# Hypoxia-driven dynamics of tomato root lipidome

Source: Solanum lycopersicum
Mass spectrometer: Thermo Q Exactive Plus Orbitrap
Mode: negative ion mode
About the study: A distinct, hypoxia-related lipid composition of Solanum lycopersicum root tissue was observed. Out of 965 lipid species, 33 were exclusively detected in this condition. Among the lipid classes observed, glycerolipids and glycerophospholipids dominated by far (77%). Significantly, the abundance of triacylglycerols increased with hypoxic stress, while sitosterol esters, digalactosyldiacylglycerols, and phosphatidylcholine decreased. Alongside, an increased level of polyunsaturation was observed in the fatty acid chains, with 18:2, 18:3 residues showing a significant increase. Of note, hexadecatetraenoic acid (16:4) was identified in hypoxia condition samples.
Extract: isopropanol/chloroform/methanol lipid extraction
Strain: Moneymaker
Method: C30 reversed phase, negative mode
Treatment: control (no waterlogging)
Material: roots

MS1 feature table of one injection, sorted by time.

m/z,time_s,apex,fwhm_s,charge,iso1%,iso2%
163.8963,98,1.9e5,29,-,-,-
112.9978,98,8.4e4,59,-,-,-
129.9350,98,7.6e4,21,-,-,-
150.0008,98,6.1e4,73,-,-,-
321.1740,98,5.9e4,6,-,-,-
573.2341,98,5.3e4,19,-,-,-
180.9726,100,2.4e5,135,-,-,-
144.8655,100,1.5e5,30,-,-,-
481.2020,100,9.3e4,11,-,-,-
353.2005,101,4.0e5,30,1,19,-
134.9205,101,2.6e5,32,-,-,-
206.9721,101,2.3e5,40,-,-,-
171.1381,101,1.1e5,18,-,-,-
198.9213,101,7.6e4,131,-,-,-
362.8756,101,6.9e4,62,-,-,-
150.9152,101,6.1e4,29,-,-,-
160.9345,103,4.4e5,142,-,-,-
161.9345,103,6.3e4,54,-,-,-
102.9364,103,6.0e4,81,-,-,-
316.9650,103,5.3e4,21,-,-,-
218.8522,103,5.1e4,73,-,-,-
148.9177,104,3.0e5,231,-,-,-
358.9765,104,2.7e5,24,-,-,-
115.9151,104,2.3e5,46,-,-,-
312.9710,104,1.6e5,24,-,-,-
317.1329,104,1.3e5,16,-,-,-
271.0644,106,4.6e5,16,1,10,-
225.8969,106,4.3e5,14,-,-,-
316.0619,106,4.3e5,16,1,12,-
101.9400,106,4.2e5,65,-,-,-
215.8680,106,3.7e5,11,-,-,-
146.9376,106,3.4e5,6,-,-,-
249.9781,106,2.9e5,6,-,-,-
101.9227,106,2.8e5,57,-,-,-
115.8789,106,2.6e5,22,-,-,-
315.2540,106,2.3e5,29,1,19,-
217.8650,106,2.0e5,13,-,-,-
144.9162,106,1.7e5,29,-,-,-
194.9292,106,1.6e5,137,-,-,-
215.8455,106,1.3e5,108,-,-,-
178.9769,106,1.3e5,73,-,-,-
146.9302,106,1.2e5,113,-,-,-
154.9731,106,1.1e5,11,-,-,-
174.9254,106,1.0e5,21,-,-,-
207.9307,106,9.8e4,10,-,-,-
279.1635,106,9.0e4,18,-,-,-
232.9311,106,8.6e4,13,-,-,-
187.9409,106,8.4e4,8,-,-,-
441.1770,106,7.2e4,11,-,-,-
201.8488,106,7.0e4,33,-,-,-
380.0932,106,7.0e4,10,-,-,-
132.8724,106,6.5e4,40,-,-,-
159.9816,106,5.9e4,78,-,-,-
120.9213,106,5.7e4,13,-,-,-
233.9302,106,5.6e4,13,-,-,-
115.9601,107,2.2e5,40,1,12,-
159.0389,107,1.1e5,29,-,-,-
362.9706,107,8.4e4,24,-,-,-
132.9274,107,7.4e4,60,-,-,-
100.9653,107,5.5e4,37,-,-,-
116.9314,109,1.0e5,41,-,-,-
144.9587,109,9.7e4,24,-,-,-
116.9677,109,9.4e4,19,-,-,-
132.9718,109,6.3e4,53,-,-,-
190.9205,111,2.6e5,27,-,-,-
415.3178,111,1.8e5,22,-,-,-
158.9674,111,1.1e5,16,-,-,-
187.9259,111,8.5e4,75,-,-,-
413.1906,111,7.8e4,25,1,45,-
191.9187,111,6.4e4,22,-,-,-
299.2228,111,6.3e4,41,-,-,-
102.9401,111,5.7e4,41,-,-,-
134.9206,112,3.0e5,113,-,-,-
102.9305,112,2.7e5,140,-,-,-
115.9237,112,2.4e5,121,-,-,-
115.9596,112,2.4e5,8,1,12,-
128.9273,112,2.3e5,29,-,-,-
160.9173,112,2.3e5,35,-,-,-
113.0231,112,2.0e5,27,-,-,-
143.9356,112,7.1e4,17,-,-,-
293.3434,112,6.7e4,30,-,-,-
100.9646,112,6.0e4,14,-,-,-
283.1916,112,5.2e4,21,-,-,-
100.9356,112,5.0e4,44,-,-,-
351.0906,114,2.0e5,21,-,-,-
393.1046,114,1.5e5,6,-,-,-
295.2278,114,1.5e5,29,-,-,-
249.1495,114,1.3e5,25,-,-,-
297.1708,114,1.0e5,24,-,-,-
520.2680,114,5.9e4,11,-,-,-
391.1250,114,5.3e4,6,-,-,-
321.2201,114,5.0e4,18,-,-,-
436.0831,114,4.9e4,13,-,-,-
360.9736,115,2.6e5,24,1,16,-
158.9679,115,1.5e5,13,-,-,-
158.9104,115,9.8e4,21,-,-,-
243.1964,115,9.0e4,67,-,-,-
270.2078,115,7.5e4,8,-,-,-
100.9287,115,7.1e4,24,-,-,-
595.2890,115,6.1e4,19,-,-,-
291.1604,117,4.1e5,25,1,22,-
159.0404,117,1.0e5,26,-,-,-
150.9392,117,5.1e4,40,-,-,-
281.1760,119,7.8e4,27,-,-,-
424.2474,119,6.9e4,21,-,-,-
197.8073,120,3.6e5,6,-,-,-
195.8103,120,3.2e5,6,-,-,-
199.8044,120,2.1e5,8,-,-,-
321.8145,120,1.8e5,6,-,-,-
319.8172,120,1.7e5,14,-,-,-
205.8393,120,1.7e5,6,-,-,-
314.9679,120,1.5e5,22,-,-,-
165.8364,120,1.4e5,8,-,-,-
207.8363,120,1.3e5,14,-,-,-
144.9165,120,1.2e5,14,-,-,-
159.9381,120,1.1e5,89,-,-,-
158.9815,120,1.1e5,16,-,-,-
112.9884,120,9.2e4,35,-,-,-
153.8676,120,6.5e4,16,-,-,-
195.9304,120,6.4e4,107,-,-,-
312.7691,120,5.8e4,14,-,-,-
263.1654,120,5.0e4,29,-,-,-
193.9307,123,1.0e5,81,-,-,-
150.9334,123,8.1e4,146,-,-,-
507.2728,125,8.7e4,30,-,-,-
201.8490,125,7.0e4,21,-,-,-
195.9237,128,5.0e4,126,-,-,-
389.2706,130,7.5e4,29,-,-,-
538.3151,130,5.4e4,24,-,-,-
504.3088,130,5.3e4,16,-,-,-
256.9063,131,2.5e5,451,-,-,-
397.2266,131,1.7e5,32,1,25,-
423.2756,131,1.1e5,32,-,-,-
228.8535,131,7.4e4,59,-,-,-
441.1099,131,6.5e4,16,-,-,-
193.0377,131,6.1e4,19,-,-,-
388.2706,133,7.7e4,22,-,-,-
112.9800,133,7.5e4,27,-,-,-
200.8512,135,2.0e5,197,-,-,-
115.8792,135,1.8e5,10,-,-,-
296.1785,135,1.2e5,13,-,-,-
197.8559,135,1.1e5,199,-,-,-
112.9448,135,9.0e4,13,-,-,-
442.1082,135,7.4e4,21,-,-,-
293.0182,135,7.0e4,11,-,-,-
723.3814,135,6.3e4,24,-,-,-
401.8810,135,6.2e4,19,-,-,-
559.3127,135,5.5e4,21,-,-,-
150.9800,135,5.4e4,14,-,-,-
158.9094,135,4.9e4,64,-,-,-
526.3152,136,2.5e5,29,1,30,-
383.1867,136,2.5e5,30,-,-,-
393.1046,136,1.2e5,16,-,-,-
251.1482,136,9.9e4,19,-,-,-
112.9460,136,8.0e4,24,-,-,-
112.9977,136,7.0e4,13,-,-,-
713.2611,136,5.0e4,16,-,-,-
163.8964,138,2.8e5,25,-,-,-
115.9607,138,1.6e5,13,-,-,-
277.8748,138,1.2e5,29,1,32,33
134.9264,138,1.0e5,209,-,-,-
299.7765,138,7.9e4,27,-,-,-
116.9690,138,7.5e4,16,-,-,-
113.0231,139,1.6e5,14,-,-,-
287.9037,141,1.0e5,94,1,29,-
297.2436,141,5.8e4,49,-,-,-
450.2628,141,5.2e4,32,-,-,-
666.0603,142,9.8e4,22,-,-,-
174.9254,142,7.7e4,30,-,-,-
250.1448,144,4.1e5,24,-,-,-
438.2628,144,2.8e5,22,1,25,-
197.8074,146,1.3e5,5,-,-,-
199.8044,146,6.2e4,22,-,-,-
165.8935,146,6.0e4,32,-,-,-
144.8671,147,8.8e4,25,-,-,-
571.2891,152,2.1e5,24,1,31,-
188.1002,152,1.4e5,6,-,-,-
112.9977,152,7.1e4,25,-,-,-
144.9790,154,1.0e5,37,-,-,-
144.9173,154,9.1e4,10,-,-,-
195.0328,154,5.0e4,41,-,-,-
269.2124,155,1.1e5,91,-,-,-
244.8486,157,1.8e5,64,-,-,-
196.9212,157,1.7e5,430,-,-,-
144.9291,157,9.2e4,10,-,-,-
384.1901,157,6.1e4,29,-,-,-
132.9717,157,5.2e4,109,-,-,-
443.8238,158,5.8e4,19,-,-,-
215.8681,158,5.6e4,24,-,-,-
293.8699,160,1.5e5,57,1,25,-
205.8391,160,7.0e4,13,-,-,-
115.9159,162,1.8e5,14,-,-,-
548.2996,162,1.0e5,27,1,44,-
207.8363,162,6.6e4,14,-,-,-
150.8885,162,5.6e4,19,-,-,-
135.9013,162,5.0e4,24,-,-,-
195.8102,165,1.4e5,11,-,-,-
197.8073,165,1.3e5,18,-,-,-
176.9125,165,1.2e5,10,-,-,-
165.8364,165,4.9e4,16,-,-,-
319.2314,166,3.5e5,29,1,17,-
112.9800,166,7.6e4,32,-,-,-
322.7979,166,5.3e4,19,-,-,-
144.9162,169,1.1e5,45,-,-,-
112.9807,169,7.6e4,10,-,-,-
561.3282,169,7.3e4,16,-,-,-
261.1345,169,6.8e4,32,-,-,-
112.9976,169,6.8e4,6,-,-,-
132.8724,169,5.0e4,165,-,-,-
337.2058,171,3.3e5,14,1,18,-
483.2730,171,3.2e5,30,1,24,-
107.9249,171,5.9e4,203,-,-,-
443.3493,173,1.2e5,24,-,-,-
433.2361,173,8.9e4,60,-,-,-
112.9881,173,7.6e4,22,-,-,-
491.7840,173,7.2e4,25,-,-,-
299.0957,174,1.8e5,19,-,-,-
344.0934,174,1.7e5,19,1,16,-
480.2731,174,8.6e4,11,-,-,-
578.3465,174,7.6e4,30,1,34,-
667.0625,174,6.2e4,27,-,-,-
115.8798,176,1.5e5,16,-,-,-
260.8990,176,1.4e5,176,-,-,-
116.8870,176,6.8e4,11,-,-,-
214.8589,177,1.3e5,67,-,-,-
301.9041,177,8.4e4,196,-,-,-
116.9314,177,8.3e4,35,-,-,-
217.8535,179,2.5e5,212,-,-,-
117.9239,179,2.4e5,37,-,-,-
585.3048,181,8.2e4,17,-,-,-
390.2863,181,7.7e4,24,-,-,-
299.2593,181,5.6e4,18,-,-,-
132.9280,182,5.8e4,14,-,-,-
699.3813,184,1.3e5,14,1,38,-
106.9171,184,9.0e4,181,-,-,-
480.3093,184,5.7e4,14,-,-,-
116.9237,185,1.1e5,19,-,-,-
144.9165,185,1.1e5,30,-,-,-
247.1186,185,5.3e4,16,-,-,-
130.9277,187,3.9e5,115,-,-,-
115.9152,187,1.9e5,56,-,-,-
807.4025,187,1.3e5,16,1,57,-
144.8651,187,1.1e5,131,-,-,-
116.8858,187,8.0e4,46,-,-,-
150.9900,187,5.9e4,53,-,-,-
132.9170,187,5.3e4,53,-,-,-
566.3464,189,1.7e5,30,1,34,-
513.3325,189,1.0e5,19,1,43,-
115.9250,190,8.6e4,110,-,-,-
241.9134,190,8.4e4,73,-,-,-
112.9977,190,7.3e4,18,-,-,-
158.9096,192,5.4e4,45,-,-,-
381.2318,193,2.1e5,14,1,24,-
314.8608,193,7.8e4,41,-,-,-
468.3695,195,8.1e4,25,-,-,-
116.9314,195,7.5e4,76,-,-,-
115.8795,197,1.6e5,38,-,-,-
144.8669,197,9.1e4,21,-,-,-
144.9271,197,8.9e4,19,-,-,-
112.9455,197,7.9e4,36,-,-,-
132.9273,197,5.4e4,45,-,-,-
158.9096,197,5.2e4,49,-,-,-
115.9605,198,1.4e5,22,-,-,-
572.3842,200,2.8e5,26,-,-,-
113.0231,200,1.8e5,13,-,-,-
432.2967,200,1.2e5,24,-,-,-
144.9792,200,9.7e4,41,-,-,-
116.9681,200,8.2e4,66,-,-,-
513.3675,200,6.6e4,6,-,-,-
159.0395,200,5.4e4,60,-,-,-
226.9781,201,1.7e5,32,-,-,-
144.9283,201,1.2e5,21,-,-,-
112.9883,201,1.0e5,29,-,-,-
319.8173,201,9.4e4,29,-,-,-
112.9977,201,8.2e4,21,-,-,-
130.0497,201,8.0e4,19,-,-,-
112.9801,201,7.5e4,41,-,-,-
153.8676,201,5.9e4,35,-,-,-
497.2887,203,1.2e5,30,1,28,-
144.9163,203,9.5e4,6,-,-,-
257.2123,206,7.2e4,33,-,-,-
158.9678,206,6.2e4,63,-,-,-
112.9875,208,6.6e4,27,-,-,-
425.2582,209,2.1e5,10,-,-,-
339.2331,209,1.3e5,17,-,-,-
478.2941,209,1.2e5,25,1,41,-
202.8568,209,9.5e4,16,-,-,-
633.2686,209,9.1e4,9,-,-,-
557.3587,211,3.4e5,17,-,-,-
219.2821,211,2.5e5,16,-,-,-
634.2669,211,1.3e5,8,1,42,-
971.6829,211,1.2e5,6,-,-,-
219.1594,211,1.2e5,16,-,-,-
473.2826,211,7.2e4,9,-,-,-
214.9088,211,6.9e4,76,-,-,-
161.8931,211,6.0e4,10,-,-,-
779.4074,211,5.0e4,17,-,-,-
266.1844,213,3.2e5,16,1,12,-
293.8699,213,1.5e5,71,-,-,-
295.2279,213,1.1e5,27,-,-,-
158.8921,213,5.7e4,57,-,-,-
821.4181,214,2.3e5,22,1,48,-
219.0675,214,2.1e5,17,1,19,-
139.0025,214,1.0e5,76,-,-,-
137.8907,214,8.2e4,32,-,-,-
321.8143,214,7.4e4,21,-,-,-
112.9978,214,7.3e4,25,-,-,-
524.2995,216,2.8e5,13,1,35,-
198.8637,216,1.7e5,221,-,-,-
469.2842,216,1.0e5,16,-,-,-
219.2086,216,5.3e4,17,-,-,-
305.8969,216,5.0e4,65,-,-,-
219.1862,217,3.5e5,16,-,-,-
219.2791,217,2.7e5,16,1,18,-
219.0711,217,2.4e5,19,-,-,-
467.2975,217,2.2e5,16,1,18,-
219.1840,217,2.0e5,17,-,-,-
718.4303,217,1.5e5,16,1,52,-
343.8523,217,1.3e5,73,-,-,-
558.3627,217,9.1e4,17,-,-,-
219.1923,217,7.5e4,11,-,-,-
713.3971,217,6.2e4,19,-,-,-
323.8846,217,5.2e4,16,-,-,-
513.3105,219,6.2e4,11,-,-,-
630.3779,219,5.5e4,44,-,-,-
219.1661,220,3.5e5,19,-,-,-
320.0785,220,1.3e5,6,-,-,-
219.1893,220,1.2e5,17,-,-,-
537.3282,220,1.2e5,8,-,-,-
144.9160,220,9.7e4,23,-,-,-
199.8043,220,8.3e4,16,-,-,-
409.2363,220,6.9e4,24,-,-,-
580.3622,220,6.7e4,22,-,-,-
170.8323,220,6.3e4,17,-,-,-
116.9228,220,6.2e4,85,-,-,-
205.8390,220,5.7e4,9,-,-,-
307.9044,220,5.3e4,22,-,-,-
245.8487,220,5.2e4,46,-,-,-
197.8072,222,1.5e5,13,-,-,-
195.8103,222,9.6e4,9,-,-,-
207.8361,222,7.2e4,17,-,-,-
135.9013,222,5.1e4,52,-,-,-
116.8862,224,7.7e4,44,-,-,-
210.9159,227,1.4e5,198,-,-,-
144.9801,227,1.0e5,31,-,-,-
132.9273,227,4.9e4,8,-,-,-
417.8758,228,2.8e5,129,-,-,-
213.9102,228,2.6e5,205,-,-,-
117.9239,228,2.3e5,84,-,-,-
194.0351,230,1.3e5,488,-,-,-
115.9156,232,1.6e5,41,-,-,-
116.9238,232,1.0e5,42,-,-,-
101.9227,233,1.4e5,67,-,-,-
418.8764,233,1.2e5,113,1,32,-
115.9154,235,1.6e5,54,-,-,-
116.9691,235,6.1e4,22,-,-,-
257.9085,238,2.4e5,192,-,-,-
112.9801,238,5.8e4,12,-,-,-
144.9282,241,1.2e5,53,-,-,-
116.9310,241,8.4e4,70,-,-,-
112.9883,241,7.6e4,28,-,-,-
112.9977,241,5.6e4,6,-,-,-
234.8197,242,1.0e5,47,-,-,-
195.8103,242,6.9e4,14,-,-,-
197.8073,242,6.8e4,14,-,-,-
295.8669,242,5.8e4,53,-,-,-
207.8362,242,5.6e4,25,-,-,-
181.8886,242,5.0e4,14,-,-,-
289.8465,244,5.0e4,47,-,-,-
116.8866,245,7.4e4,27,-,-,-
415.8814,245,5.2e4,111,-,-,-
434.3124,248,7.8e4,28,-,-,-
335.9123,248,7.6e4,97,-,-,-
158.9090,248,5.0e4,33,-,-,-
144.9162,252,1.1e5,50,-,-,-
112.9978,252,6.0e4,30,-,-,-
201.8584,253,2.9e5,451,-,-,-
193.0343,253,5.0e4,25,-,-,-
835.4337,256,2.2e5,17,1,33,-
116.9313,256,8.1e4,72,-,-,-
422.1404,258,1.4e5,19,1,25,-
377.1427,258,1.1e5,22,1,30,-
158.9676,260,5.9e4,24,-,-,-
159.0392,260,5.0e4,39,-,-,-
112.9800,261,6.8e4,21,-,-,-
116.9237,263,1.0e5,27,-,-,-
271.2280,264,4.3e5,27,1,17,-
372.1246,266,2.2e5,20,-,-,-
112.9803,266,6.6e4,14,-,-,-
158.9676,266,5.8e4,13,-,-,-
193.9306,268,8.7e4,49,-,-,-
183.9336,268,5.3e4,16,-,-,-
144.9282,271,9.3e4,26,-,-,-
158.9821,272,5.2e4,19,-,-,-
144.9798,275,8.6e4,25,-,-,-
159.0396,275,5.0e4,31,-,-,-
176.9124,277,3.1e5,11,-,-,-
112.9883,277,6.8e4,22,-,-,-
158.9675,277,5.0e4,17,-,-,-
737.3967,279,3.2e5,22,1,41,15
